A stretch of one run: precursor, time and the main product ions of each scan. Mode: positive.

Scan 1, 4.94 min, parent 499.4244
<peaks>
59.0639;24
127.1117;4
128.1114;2
155.1067;2
201.1461;26
202.1483;9
337.2778;7
338.2765;25
372.9725;1
373.9608;14
373.9913;6
439.3590;51
441.2902;12
441.3159;12
464.3728;5
464.3860;21
482.3946;5
499.4247;100
</peaks>

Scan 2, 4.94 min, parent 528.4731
<peaks>
88.1133;31
115.0405;11
528.4698;100
</peaks>

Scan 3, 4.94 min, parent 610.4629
<peaks>
88.1158;1
139.1466;1
165.0899;29
273.1195;3
337.2776;5
413.3313;3
431.3891;100
550.2877;5
550.3174;7
575.4911;11
593.4646;10
610.4628;51
</peaks>

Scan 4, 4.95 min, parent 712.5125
<peaks>
59.0654;1
74.1012;3
88.1128;14
184.0782;1
499.1484;2
616.1575;1
616.1820;1
652.4346;3
694.3572;1
695.4343;1
712.5073;100
</peaks>

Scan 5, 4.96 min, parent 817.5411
<peaks>
163.1120;4
179.1070;11
219.1737;25
308.1234;2
346.1732;3
364.1858;5
470.2312;11
508.2838;1
526.2933;10
576.2723;4
582.3522;6
632.3335;9
687.3680;1
688.3940;32
744.4583;18
783.5814;1
800.5216;17
817.5406;100
</peaks>

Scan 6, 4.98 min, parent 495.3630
<peaks>
59.0658;28
115.0434;32
125.0620;22
153.0524;4
173.1148;13
375.3297;13
379.3554;10
381.3240;19
381.3433;6
391.3548;36
413.2648;100
419.3611;63
435.3403;79
435.3862;34
495.3595;79
</peaks>

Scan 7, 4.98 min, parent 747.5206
<peaks>
184.0747;41
185.0723;13
311.2565;100
313.2742;26
337.2618;11
337.2712;21
339.2910;91
515.3635;24
575.4841;8
575.5112;8
614.1714;94
616.1625;14
616.1873;45
632.1880;31
687.4324;8
687.4742;90
711.5065;13
745.1671;9
</peaks>

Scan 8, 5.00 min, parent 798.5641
<peaks>
149.0232;1
184.0726;12
391.2820;2
615.4946;5
639.5089;1
657.5024;1
739.4238;1
739.4866;6
780.5491;31
798.5585;100
</peaks>

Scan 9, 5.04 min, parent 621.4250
<peaks>
193.0401;1
215.1418;1
223.0528;3
237.1486;1
271.2095;2
279.1133;3
335.1761;3
397.0573;1
433.1530;2
453.1181;3
509.1857;15
526.2189;3
556.2626;1
561.3546;1
565.2505;8
603.3076;1
603.4140;2
621.4230;100
</peaks>

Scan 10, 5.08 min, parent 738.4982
<peaks>
88.1073;2
88.1164;2
118.1244;8
184.0719;2
184.0788;1
279.0880;1
313.2653;4
313.2761;1
549.4782;14
549.5032;4
595.4649;7
597.4667;1
597.5002;3
616.1890;5
721.4731;1
738.4892;100
</peaks>

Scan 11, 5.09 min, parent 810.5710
<peaks>
184.0727;8
335.2585;3
337.2760;2
339.2882;4
599.5042;9
617.5135;10
623.5003;12
624.5051;16
625.5095;100
669.5488;2
751.5244;2
752.5114;1
792.5733;1
</peaks>

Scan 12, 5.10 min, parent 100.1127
<peaks>
55.0572;100
58.0669;7
83.0873;76
100.1139;100
</peaks>

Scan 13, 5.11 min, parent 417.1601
<peaks>
88.1136;2
89.1174;1
147.1179;6
215.1402;1
223.0505;3
229.0045;12
271.2086;4
279.1141;4
305.0345;6
335.1707;24
361.0959;16
417.1560;100
</peaks>

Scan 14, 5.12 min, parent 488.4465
<peaks>
57.0718;6
81.0733;6
95.0840;4
127.1082;6
127.1210;5
135.1191;4
143.1142;9
147.0283;4
159.1129;7
161.1261;5
165.0863;13
327.2541;100
417.1724;6
418.1550;11
418.1702;9
425.3947;6
428.3691;6
471.3356;6
</peaks>

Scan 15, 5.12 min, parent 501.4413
<peaks>
59.0611;20
59.0666;11
466.2795;6
483.3308;3
501.4406;100
</peaks>

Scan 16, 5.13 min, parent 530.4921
<peaks>
88.0765;4
88.1139;90
431.3490;20
470.3724;9
495.3008;5
495.4185;10
513.3751;10
530.4901;100
</peaks>

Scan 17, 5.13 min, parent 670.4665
<peaks>
119.0839;36
135.0786;6
189.1560;14
339.2760;8
367.2874;15
385.2777;5
385.2946;40
501.3563;48
519.3383;32
519.3639;43
533.3890;8
617.1743;16
617.5178;8
625.4019;8
635.4894;11
653.3716;6
653.4398;73
653.4735;100
</peaks>

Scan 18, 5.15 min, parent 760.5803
<peaks>
184.0729;14
285.2410;3
311.2570;4
313.2723;5
339.2883;4
549.4850;32
567.4942;3
575.4988;1
601.5225;1
619.4736;5
632.1727;1
760.5742;100
</peaks>

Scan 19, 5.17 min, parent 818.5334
<peaks>
217.1592;5
218.1629;2
219.1741;25
220.1775;11
260.1646;2
346.1761;5
347.1799;3
564.3393;11
565.3431;20
623.5028;39
632.3242;2
633.3350;7
688.3934;2
689.3957;9
745.4601;6
759.4592;2
783.5095;13
818.5368;100
</peaks>

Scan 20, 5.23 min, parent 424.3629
<peaks>
89.0620;12
114.0842;3
133.0853;20
135.1138;7
239.1487;100
325.2888;11
365.3348;11
382.3273;26
407.3375;70
</peaks>

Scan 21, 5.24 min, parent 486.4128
<peaks>
88.1149;11
113.0963;2
131.1056;1
135.1146;1
187.1283;16
187.1387;9
339.2885;63
451.3757;100
469.4062;8
</peaks>

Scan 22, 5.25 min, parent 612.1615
<peaks>
207.0325;20
221.0758;2
223.0631;32
248.9857;2
265.0169;3
266.9992;10
281.0508;100
297.0817;56
299.0605;9
355.0684;97
371.1000;8
373.0858;5
400.9866;1
415.0428;2
487.0566;3
505.0790;2
595.1387;17
612.1603;82
</peaks>

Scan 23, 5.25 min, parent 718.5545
<peaks>
149.0212;3
184.0720;6
185.0743;2
339.2896;12
391.2835;12
401.2739;2
573.4818;4
573.4959;4
574.4924;10
575.4935;100
577.5293;4
603.5287;3
616.1796;4
665.5151;3
683.5262;15
700.5170;5
701.5014;13
701.5425;2
</peaks>

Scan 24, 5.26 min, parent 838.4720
<peaks>
184.0725;7
313.2697;3
315.2738;2
339.2881;14
359.1813;2
385.2715;8
645.5385;2
649.5178;16
652.5328;3
653.5108;2
653.5439;4
751.3952;8
751.5209;3
780.5305;6
804.5542;3
820.5505;4
821.5297;5
838.4813;100
</peaks>

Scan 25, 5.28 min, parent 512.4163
<peaks>
81.0700;2
89.0608;4
133.0856;15
177.1209;6
215.1639;6
221.1445;1
257.2013;1
283.1671;4
327.1965;44
337.2670;6
337.2857;3
357.2420;1
445.3944;4
477.3941;9
495.3746;6
495.4102;1
512.4132;100
</peaks>

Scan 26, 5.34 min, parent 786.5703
<peaks>
184.0728;5
263.2369;1
311.2592;16
313.2740;12
314.2783;1
337.2732;10
339.2897;24
487.2913;1
513.3075;2
515.3198;3
575.5032;64
593.5142;10
599.5093;2
600.5048;6
601.5116;16
645.4866;1
769.5373;1
786.5729;100
</peaks>

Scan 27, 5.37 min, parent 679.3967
<peaks>
59.0637;14
184.0721;8
501.1771;2
559.1771;3
560.1643;3
616.1722;2
617.1702;7
617.1962;2
618.1535;5
618.1818;23
619.1842;100
620.1456;1
621.3429;8
621.3672;2
649.1766;7
</peaks>

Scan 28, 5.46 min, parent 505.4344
<peaks>
59.0634;41
59.0849;4
165.0875;1
219.1796;6
429.3682;10
447.3833;5
487.3725;6
505.4412;100
</peaks>

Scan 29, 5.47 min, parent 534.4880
<peaks>
70.0694;1
88.0783;13
88.1136;100
369.0078;2
397.0346;2
397.0567;7
427.0945;4
439.1373;9
447.3922;1
517.2257;1
517.2513;4
</peaks>

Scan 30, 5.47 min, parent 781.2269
<peaks>
283.0453;7
356.0637;7
357.0639;10
358.0644;10
371.0995;8
372.0948;6
373.0994;8
374.1003;8
375.0999;5
431.0799;7
432.0867;8
446.1194;7
448.1175;8
450.1166;5
506.1065;6
639.4935;25
640.5006;100
746.1838;16
</peaks>

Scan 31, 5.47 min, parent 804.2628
<peaks>
184.0718;14
185.0757;2
186.0790;1
281.0641;1
355.0638;2
413.2885;1
429.0919;1
617.1674;1
663.4980;5
801.9515;1
804.2628;100
</peaks>

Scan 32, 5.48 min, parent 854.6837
<peaks>
149.0230;18
167.0360;6
184.0708;10
261.1506;6
279.1618;11
391.2846;100
408.3252;7
429.3727;45
447.3701;6
463.3961;4
469.3634;4
624.5132;7
754.5477;4
767.4788;4
795.5161;8
836.5512;9
837.5451;6
854.6867;11
</peaks>

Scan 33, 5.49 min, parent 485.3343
<peaks>
59.0618;10
81.0730;4
83.0953;6
426.1233;13
467.3457;100
</peaks>

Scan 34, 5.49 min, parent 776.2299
<peaks>
223.0638;5
266.9990;6
281.0511;17
297.0833;4
341.0179;14
355.0692;40
371.0996;37
429.0899;19
445.1221;18
503.1076;14
519.1317;3
593.4508;9
616.1813;4
617.1806;6
717.4463;12
741.1774;3
741.2025;7
776.2259;100
</peaks>

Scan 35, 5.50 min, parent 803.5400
<peaks>
184.0724;9
185.0764;1
203.1436;1
219.1740;27
220.1772;23
221.1803;5
730.4747;1
786.5260;9
803.5482;100
</peaks>

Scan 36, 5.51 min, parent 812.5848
<peaks>
184.0737;6
263.2391;1
265.2516;1
337.2724;21
339.2904;23
341.3012;1
513.3077;4
515.3179;2
601.5181;46
619.5301;18
625.5172;2
626.5168;4
627.5285;20
653.5381;1
754.5352;22
794.5569;1
795.5380;2
812.5864;100
</peaks>

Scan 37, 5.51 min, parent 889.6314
<peaks>
165.0909;2
184.0710;2
442.2933;4
519.3332;5
616.5007;1
629.5405;4
629.5632;2
631.3658;2
682.5388;7
727.4847;2
759.5688;100
802.5248;10
802.5599;3
807.5074;10
871.6220;36
872.5762;4
889.6245;74
</peaks>

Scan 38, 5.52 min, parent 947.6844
<peaks>
469.3657;28
623.5173;21
624.5115;21
625.5031;21
759.5414;47
759.5862;12
806.4996;24
871.6338;100
889.6439;38
929.5693;19
</peaks>

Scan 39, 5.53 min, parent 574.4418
<peaks>
131.0847;4
155.1436;11
171.1222;6
183.1159;7
199.1480;4
227.1795;5
229.1816;100
251.1889;5
293.2291;9
311.2241;14
311.2432;7
337.2827;9
339.2875;4
385.2746;27
467.2566;5
539.4098;39
557.4163;27
557.4564;6
</peaks>

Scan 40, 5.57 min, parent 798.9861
<peaks>
124.9989;4
184.0733;100
339.2879;7
391.2765;5
459.2524;8
460.2420;9
613.5147;44
614.5262;42
780.5349;6
</peaks>

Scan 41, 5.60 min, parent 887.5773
<peaks>
103.0885;30
104.0709;31
165.0918;7
184.0731;15
469.3643;6
616.1771;17
619.4769;10
627.5366;100
702.5439;11
800.5540;7
802.5355;16
804.5455;10
827.4648;7
828.5337;16
829.5220;13
829.5557;64
846.4540;48
870.6058;14
</peaks>

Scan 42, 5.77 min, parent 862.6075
<peaks>
184.0732;12
520.5098;3
677.5441;2
731.5392;1
804.5496;100
844.6070;4
862.5992;28
</peaks>

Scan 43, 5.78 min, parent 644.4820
<peaks>
89.0628;1
95.0889;1
109.1035;1
131.0805;1
133.0864;1
133.1003;1
165.1668;1
177.1104;2
183.1742;3
299.2229;4
385.2748;100
387.2820;1
427.2902;2
459.2741;5
609.4507;89
627.4388;2
627.4711;2
644.4890;77
</peaks>

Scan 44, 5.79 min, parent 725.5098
<peaks>
183.0450;2
184.0765;1
203.1848;1
269.2242;3
287.2408;3
313.2750;14
343.2708;1
367.2846;1
421.2707;3
584.4661;4
584.4845;1
599.5022;100
725.5038;56
</peaks>

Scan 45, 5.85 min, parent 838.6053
<peaks>
184.0732;5
651.5328;12
652.5374;21
653.5403;100
780.5519;33
830.5671;3
</peaks>

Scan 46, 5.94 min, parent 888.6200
<peaks>
184.0731;11
628.5381;2
756.5402;1
757.5481;5
830.5659;100
888.6198;24
</peaks>

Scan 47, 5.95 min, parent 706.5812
<peaks>
125.0000;1
184.0734;28
185.0766;13
186.0777;11
187.0809;1
563.4979;1
688.5718;2
706.5822;100
</peaks>

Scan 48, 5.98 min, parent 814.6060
<peaks>
184.0730;15
339.2901;3
341.3047;2
342.3083;2
603.5334;3
627.5320;5
628.5365;10
629.5396;41
673.5159;2
756.5515;100
</peaks>

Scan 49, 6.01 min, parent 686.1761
<peaks>
73.0498;1
207.0318;5
223.0635;15
265.0172;2
266.9987;11
281.0510;33
297.0835;12
341.0172;6
355.0703;90
371.1005;58
373.0792;5
429.0897;17
445.1187;1
447.0978;2
669.1234;1
669.1558;2
686.1820;100
</peaks>

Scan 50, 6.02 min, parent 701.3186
<peaks>
119.0911;7
184.0751;61
339.2844;35
380.2805;4
385.2842;13
521.5148;25
575.4863;15
575.5049;5
614.1851;11
639.1605;38
641.1531;55
641.1746;10
684.4835;100
</peaks>

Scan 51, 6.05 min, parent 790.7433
<peaks>
184.0735;11
369.3516;58
404.3890;20
605.5388;3
607.4693;6
621.4882;1
647.5013;6
648.5072;9
649.5106;100
703.5771;2
731.4641;6
756.5532;6
757.5557;5
780.5471;2
781.5528;2
782.5667;5
783.5773;2
790.7430;1
</peaks>

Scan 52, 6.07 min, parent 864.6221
<peaks>
184.0731;12
540.5345;2
679.5671;1
806.5665;100
864.6093;31
</peaks>

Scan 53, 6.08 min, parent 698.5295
<peaks>
119.0860;22
413.3262;3
547.3984;4
561.3795;3
663.4624;1
681.4700;100
</peaks>

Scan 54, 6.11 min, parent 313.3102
<peaks>
55.0586;4
57.0733;16
71.0869;8
83.0851;4
85.1048;10
89.0567;2
91.0549;57
121.0297;10
131.1074;5
149.0243;85
153.1326;7
167.1410;7
201.1798;6
205.0881;37
215.2006;6
285.2819;100
296.1999;9
313.3079;98
</peaks>

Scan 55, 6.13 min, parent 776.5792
<peaks>
184.0731;15
385.2715;1
635.5027;43
758.5541;1
776.5727;100
</peaks>

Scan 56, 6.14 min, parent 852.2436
<peaks>
184.0716;34
184.0837;5
281.0473;8
355.0767;22
371.0939;10
373.1154;23
445.1156;32
504.1067;11
667.5346;6
807.5653;9
807.5983;14
817.2424;5
852.2310;100
</peaks>

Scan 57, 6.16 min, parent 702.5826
<peaks>
253.2712;3
264.2691;30
265.2731;20
266.2735;14
282.2768;2
502.4967;2
503.4875;4
503.5092;2
504.5049;13
520.5156;7
521.5051;15
522.5122;32
522.5316;5
539.5351;2
540.5379;2
561.4859;83
684.5641;100
702.5762;49
</peaks>

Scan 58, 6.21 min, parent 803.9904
<peaks>
125.0027;4
184.0731;66
185.0786;7
186.0764;1
621.4841;6
662.5067;5
662.5430;1
663.5383;3
745.4656;5
758.5485;2
780.5759;2
782.5699;84
783.5714;100
784.5438;5
784.5756;43
785.5703;4
</peaks>

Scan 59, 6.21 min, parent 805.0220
<peaks>
184.0737;96
367.1939;8
478.3257;9
621.4818;12
623.4982;10
624.5074;12
745.4662;31
746.4731;21
760.4058;13
782.5675;25
783.5432;12
783.5813;34
784.5822;34
785.5630;10
785.5898;12
786.5912;7
802.4774;7
805.0181;100
</peaks>

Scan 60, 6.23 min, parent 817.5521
<peaks>
184.0734;59
185.0731;10
623.4954;7
645.4801;18
646.4857;7
759.5666;38
759.5870;6
769.4700;8
782.5692;16
783.5691;44
784.5604;22
785.6019;6
806.5706;100
807.5789;60
808.5714;27
809.5724;22
810.5773;9
811.5860;8
</peaks>

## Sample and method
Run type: pooled QC
Method: positive mode
Title: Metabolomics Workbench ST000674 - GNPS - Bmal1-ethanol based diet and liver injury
